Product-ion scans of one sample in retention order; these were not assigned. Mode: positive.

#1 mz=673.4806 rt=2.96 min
58.0214 (1), 86.0956 (7), 105.0727 (2), 137.0691 (1), 225.2245 (2), 231.1669 (1), 247.9235 (1), 362.2617 (1), 415.3239 (1), 427.4874 (1), 447.3473 (3), 459.0073 (1), 463.3279 (1), 503.0795 (2), 514.4113 (1), 515.3924 (3), 551.5816 (1), 560.4080 (1), 561.3947 (1), 564.4378 (1), 673.4839 (100)

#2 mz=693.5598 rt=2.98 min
233.1772 (1), 239.2458 (1), 373.2435 (1), 533.5315 (1), 535.5352 (1), 563.6327 (1), 566.1325 (1), 610.2740 (1), 650.4307 (1), 689.8689 (1), 690.7102 (1), 693.5637 (100)

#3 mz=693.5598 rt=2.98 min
69.0342 (1), 97.0254 (5), 109.0293 (1), 111.1161 (2), 127.0375 (2), 211.2153 (1), 219.2040 (1), 257.2499 (1), 373.2498 (1), 410.3076 (1), 425.4118 (1), 517.4661 (1), 597.5570 (1), 690.1560 (1), 690.5837 (1), 693.5630 (100)

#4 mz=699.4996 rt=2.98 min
85.0293 (3), 110.0328 (2), 125.1348 (3), 212.2065 (1), 376.2693 (2), 422.2946 (2), 443.8289 (1), 477.2595 (3), 487.3347 (1), 537.5665 (4), 540.4043 (1), 586.4061 (4), 586.5504 (1), 587.4321 (3), 655.4680 (2), 672.5292 (2), 681.5804 (2), 681.9777 (1), 699.4995 (100)

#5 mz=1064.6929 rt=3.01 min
669.3647 (1), 1035.6848 (1), 1058.2845 (1), 1064.6990 (100)

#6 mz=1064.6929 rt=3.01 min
367.2260 (2), 572.4557 (1), 583.3065 (1), 601.3402 (1), 709.4308 (1), 1009.2053 (1), 1064.6987 (100)

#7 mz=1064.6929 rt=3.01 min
71.0858 (1), 115.1020 (1), 201.1238 (1), 249.1244 (2), 318.1720 (1), 397.2369 (1), 419.2487 (1), 453.2556 (2), 505.2561 (1), 517.4192 (1), 532.2966 (1), 572.4346 (1), 578.5393 (2), 629.9161 (1), 633.3782 (1), 678.4154 (1), 679.3326 (1), 772.5533 (2), 819.5832 (1), 826.4559 (1), 871.6133 (2), 881.6129 (1), 917.6092 (2), 919.6304 (1), 1036.6752 (1), 1064.7003 (100)

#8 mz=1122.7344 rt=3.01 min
746.3305 (1), 801.6058 (1), 1038.1898 (1), 1115.8870 (1), 1122.7379 (100)

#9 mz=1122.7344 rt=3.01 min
245.2414 (1), 517.2548 (2), 941.2020 (2), 959.6783 (1), 1091.9224 (1), 1092.7045 (2), 1115.6478 (1), 1116.4414 (1), 1122.7361 (100)

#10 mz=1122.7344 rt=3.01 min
492.2741 (1), 585.3402 (1), 600.4783 (2), 601.4996 (1), 658.3861 (1), 662.4529 (1), 691.4106 (1), 706.4836 (2), 810.5591 (1), 857.6294 (1), 929.6401 (1), 941.5098 (1), 959.7278 (1), 960.6628 (1), 975.6653 (1), 1040.6332 (1), 1060.4568 (2), 1067.8276 (2), 1078.7198 (1), 1115.3826 (1), 1116.2450 (1), 1116.2913 (1), 1122.7396 (100)

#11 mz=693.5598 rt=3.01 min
85.0241 (3), 97.0281 (10), 127.0407 (5), 145.0464 (8), 233.1824 (3), 251.2719 (3), 275.2728 (2), 307.3297 (3), 345.2529 (2), 349.3819 (1), 363.3566 (1), 373.2625 (6), 395.3841 (1), 401.3152 (2), 429.9309 (1), 474.2516 (5), 535.5455 (5), 625.5652 (4), 625.5928 (2), 643.5533 (4), 643.6060 (1), 644.0184 (2), 645.2299 (1), 661.5832 (2), 675.5756 (3), 679.5872 (3), 689.6933 (1), 693.5622 (100)

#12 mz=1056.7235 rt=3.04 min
145.0017 (2), 479.2750 (4), 532.4394 (2), 543.2913 (2), 546.3643 (3), 573.2952 (2), 579.4465 (1), 592.3781 (2), 593.3654 (1), 625.3597 (2), 643.3865 (3), 644.3655 (3), 661.3856 (14), 662.4074 (4), 696.5209 (1), 760.6333 (1), 787.8349 (2), 854.8596 (2), 861.7358 (1), 943.6616 (3), 1023.7015 (1), 1026.6445 (13), 1027.6481 (11), 1038.7004 (1), 1038.7524 (2), 1040.7007 (1), 1050.1459 (2), 1056.7266 (100)

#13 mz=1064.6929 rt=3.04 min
348.2907 (2), 918.0903 (1), 1058.6001 (1), 1059.5566 (1), 1064.6931 (100)

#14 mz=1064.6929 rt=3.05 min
329.3035 (1), 504.3598 (1), 586.3098 (2), 863.6547 (1), 917.6485 (3), 949.2128 (2), 981.6921 (2), 1059.2456 (1), 1059.7030 (1), 1064.6954 (100)

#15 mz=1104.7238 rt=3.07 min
511.2419 (1), 957.6385 (1), 1104.7305 (100)

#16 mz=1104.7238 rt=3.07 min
389.2487 (1), 701.5428 (1), 750.4384 (1), 1073.1571 (1), 1104.7278 (100)

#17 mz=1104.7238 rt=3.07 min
447.2933 (1), 474.2942 (1), 479.2862 (1), 534.4835 (1), 598.4447 (1), 601.3738 (1), 612.4562 (1), 725.5073 (1), 800.5250 (1), 911.6456 (1), 957.6523 (1), 958.6481 (1), 981.0739 (1), 1050.5847 (1), 1060.7040 (1), 1063.9497 (1), 1087.7025 (1), 1104.7278 (100)

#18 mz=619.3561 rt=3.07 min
181.1205 (7), 242.2933 (7), 466.2348 (14), 619.3599 (100)

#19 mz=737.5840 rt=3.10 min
332.2439 (2), 579.5466 (2), 719.4943 (1), 734.5794 (1), 737.5861 (100)

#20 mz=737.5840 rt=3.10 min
59.0489 (7), 59.0583 (3), 112.1350 (1), 117.0885 (4), 131.1111 (2), 313.2903 (2), 465.3546 (4), 704.2629 (1), 721.6106 (1), 733.2492 (1), 737.5884 (100)

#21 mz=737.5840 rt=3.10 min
57.0676 (3), 70.0677 (2), 203.0481 (2), 385.2362 (1), 467.3490 (3), 576.5463 (5), 719.5872 (4), 733.9593 (1), 737.5891 (100)

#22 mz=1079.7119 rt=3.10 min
87.0415 (7), 422.2585 (1), 501.2664 (1), 571.3931 (1), 657.8160 (1), 736.4390 (3), 915.6403 (1), 978.6391 (3), 1022.7512 (3), 1074.7384 (1), 1079.7109 (100)

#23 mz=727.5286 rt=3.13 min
231.1744 (27), 330.2477 (35), 387.2725 (21), 486.6667 (9), 501.3983 (27), 684.1657 (20), 727.5245 (100)

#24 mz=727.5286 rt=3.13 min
57.0678 (27), 72.0802 (70), 87.0415 (32), 108.0895 (100), 109.0986 (19), 141.1588 (34), 154.0854 (33), 206.1069 (19), 231.1725 (16), 331.9774 (40), 342.0591 (15), 455.4054 (12), 459.2661 (22), 497.7184 (15), 501.4048 (33), 519.4031 (17), 600.4590 (33), 618.4616 (37), 618.5003 (10), 643.4202 (21), 664.6978 (14), 690.2109 (17), 703.5651 (5), 727.5324 (75)

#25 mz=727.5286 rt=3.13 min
72.0829 (100), 73.0305 (9), 87.0468 (62), 135.0961 (16), 140.0643 (21), 205.1210 (19), 221.1139 (13), 241.1696 (12), 310.6786 (7), 365.1582 (19), 387.2614 (37), 402.6832 (8), 415.0339 (11), 501.3976 (11), 515.3715 (23), 533.4290 (8), 554.8101 (3), 568.4431 (57), 569.4432 (28), 614.4511 (50), 616.4935 (11), 657.4696 (8), 683.5215 (13), 727.5241 (64)

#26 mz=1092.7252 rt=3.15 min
899.6489 (1), 1086.1151 (1), 1086.7864 (1), 1087.3108 (1), 1091.1569 (1), 1092.7344 (100)

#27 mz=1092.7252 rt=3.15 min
265.1601 (3), 427.0925 (1), 945.6561 (2), 1048.7000 (1), 1066.7012 (1), 1076.1544 (1), 1078.1865 (2), 1086.9802 (1), 1087.3564 (1), 1092.7306 (100)

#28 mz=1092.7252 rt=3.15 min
57.0311 (1), 219.0187 (2), 252.1599 (1), 404.2791 (2), 487.2693 (3), 533.3248 (1), 600.4509 (5), 615.3355 (3), 618.4694 (2), 629.0394 (1), 647.3992 (1), 746.5594 (2), 758.4389 (2), 806.4368 (1), 825.4440 (1), 832.5702 (1), 946.6482 (1), 1048.7335 (1), 1049.7047 (4), 1092.7261 (100)

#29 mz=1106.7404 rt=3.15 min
1106.7485 (100)

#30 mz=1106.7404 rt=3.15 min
959.6619 (1), 1106.7469 (100)

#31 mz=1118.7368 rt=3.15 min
388.1913 (2), 744.8004 (1), 840.5612 (1), 1074.7710 (1), 1082.4591 (1), 1113.9126 (3), 1118.7456 (100)

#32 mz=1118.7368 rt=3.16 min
521.2878 (3), 610.3954 (1), 644.3865 (1), 1114.0277 (1), 1114.3971 (1), 1118.7444 (100)

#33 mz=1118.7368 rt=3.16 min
532.3060 (1), 541.5732 (2), 578.2978 (1), 647.3339 (3), 651.3381 (2), 669.3565 (1), 824.4289 (1), 858.5912 (1), 907.6434 (2), 925.6691 (1), 973.6827 (4), 981.9732 (2), 1012.7118 (1), 1072.7655 (2), 1077.6414 (2), 1084.5420 (1), 1100.7493 (1), 1111.7207 (1), 1118.7441 (100)

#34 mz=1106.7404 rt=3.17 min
516.3112 (1), 1106.7483 (100)

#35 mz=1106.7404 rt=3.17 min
1106.7509 (100), 1107.0758 (1)

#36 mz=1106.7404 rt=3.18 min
310.1740 (1), 647.4808 (1), 846.6030 (1), 913.6796 (1), 960.6501 (1), 1106.7498 (100)

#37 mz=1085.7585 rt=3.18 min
170.1346 (3), 330.1750 (2), 479.3015 (2), 493.4012 (2), 598.3505 (2), 607.4720 (2), 616.3706 (1), 616.3993 (1), 625.3598 (1), 632.7573 (1), 643.3957 (1), 644.3864 (5), 661.3786 (10), 661.4026 (9), 662.3911 (8), 663.4205 (2), 663.4647 (1), 807.6188 (2), 837.6570 (1), 919.6413 (2), 919.7079 (1), 951.7205 (3), 952.6075 (2), 1055.6787 (4), 1056.7449 (1), 1057.7006 (1), 1067.7549 (3), 1085.7623 (100)

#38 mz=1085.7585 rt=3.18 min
86.0979 (58), 215.1368 (24), 296.1989 (30), 328.2161 (20), 363.2048 (19), 380.2060 (23), 424.3643 (18), 447.2538 (23), 480.2946 (36), 493.4019 (19), 494.3925 (18), 513.2834 (18), 562.3293 (28), 597.4043 (21), 625.3834 (21), 626.3629 (19), 643.3721 (93), 644.3766 (69), 645.3874 (37), 646.3903 (27), 661.3800 (64), 661.4034 (52), 662.3917 (100), 663.3872 (30), 708.1664 (22), 817.5840 (19), 1067.7573 (22), 1085.7520 (42)

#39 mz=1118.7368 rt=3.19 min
156.1797 (1), 387.2783 (1), 569.4767 (1), 683.3550 (2), 725.5620 (1), 834.2281 (1), 870.4397 (2), 920.7886 (2), 971.6859 (1), 982.5269 (2), 1085.1565 (2), 1114.1512 (1), 1115.7491 (1), 1118.7385 (100)

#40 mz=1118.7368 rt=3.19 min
61.0321 (6), 242.2912 (5), 389.1216 (5), 399.1994 (3), 451.0712 (4), 453.2865 (4), 610.3455 (3), 612.4862 (2), 669.3769 (2), 697.3882 (2), 795.5864 (3), 852.4670 (3), 882.6287 (4), 899.6317 (3), 925.6513 (7), 966.7559 (5), 971.6580 (7), 973.6758 (4), 997.7811 (2), 1025.4951 (2), 1077.7328 (2), 1080.8794 (2), 1091.7286 (3), 1113.0597 (2), 1115.6245 (2), 1118.7402 (100)

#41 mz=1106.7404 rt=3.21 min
666.7631 (1), 794.6945 (1), 1101.5757 (1), 1106.7469 (100)

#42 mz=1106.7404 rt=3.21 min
160.0368 (2), 423.2109 (1), 959.7061 (1), 1101.4960 (1), 1106.7461 (100)

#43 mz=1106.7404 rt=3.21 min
99.1169 (1), 428.2621 (1), 449.2624 (1), 559.3478 (1), 600.4586 (1), 631.3688 (1), 707.3682 (1), 745.5367 (1), 820.4727 (1), 913.6522 (1), 941.6974 (1), 959.6736 (2), 1065.2015 (1), 1088.7103 (1), 1091.9561 (1), 1101.6331 (1), 1101.8625 (1), 1106.7480 (100)

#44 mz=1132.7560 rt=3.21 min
373.6537 (1), 578.3065 (1), 940.6743 (1), 1127.3632 (1), 1130.6162 (2), 1132.7599 (100)

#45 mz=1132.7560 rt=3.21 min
400.4088 (1), 876.5367 (1), 985.7045 (1), 1132.7616 (100)

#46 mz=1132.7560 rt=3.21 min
177.0991 (1), 463.2086 (1), 540.4158 (1), 572.4281 (3), 658.5171 (2), 767.5870 (1), 797.5186 (2), 810.5974 (4), 817.4249 (1), 820.4528 (1), 825.4426 (1), 829.5706 (2), 854.6144 (2), 873.6420 (1), 903.8024 (1), 939.7038 (1), 942.6417 (1), 985.6967 (3), 986.6928 (1), 1010.3147 (1), 1042.4836 (1), 1070.7056 (1), 1126.5968 (1), 1128.0016 (1), 1129.5001 (1), 1132.7594 (100)

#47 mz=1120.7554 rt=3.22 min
1120.7629 (100)

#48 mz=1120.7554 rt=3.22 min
973.6857 (1), 1120.7640 (100)

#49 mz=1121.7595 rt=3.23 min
70.3739 (1), 1121.7704 (100)

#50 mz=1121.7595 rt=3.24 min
368.2072 (1), 464.2487 (1), 615.3491 (1), 619.3884 (1), 675.4072 (1), 974.7031 (1), 1121.7706 (100)

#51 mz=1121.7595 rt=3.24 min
283.3404 (1), 559.1089 (1), 684.3646 (1), 798.5734 (2), 799.6191 (2), 839.4696 (1), 842.5892 (1), 843.6051 (1), 852.4738 (1), 861.6041 (1), 910.6665 (1), 928.6754 (1), 1103.7540 (1), 1121.7667 (100)

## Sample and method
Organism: Antarctic bacteria
Acquired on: Agilent QTOF
Sample: treatment: sodium nitroprusside (SNP); medium: SCA
Dataset: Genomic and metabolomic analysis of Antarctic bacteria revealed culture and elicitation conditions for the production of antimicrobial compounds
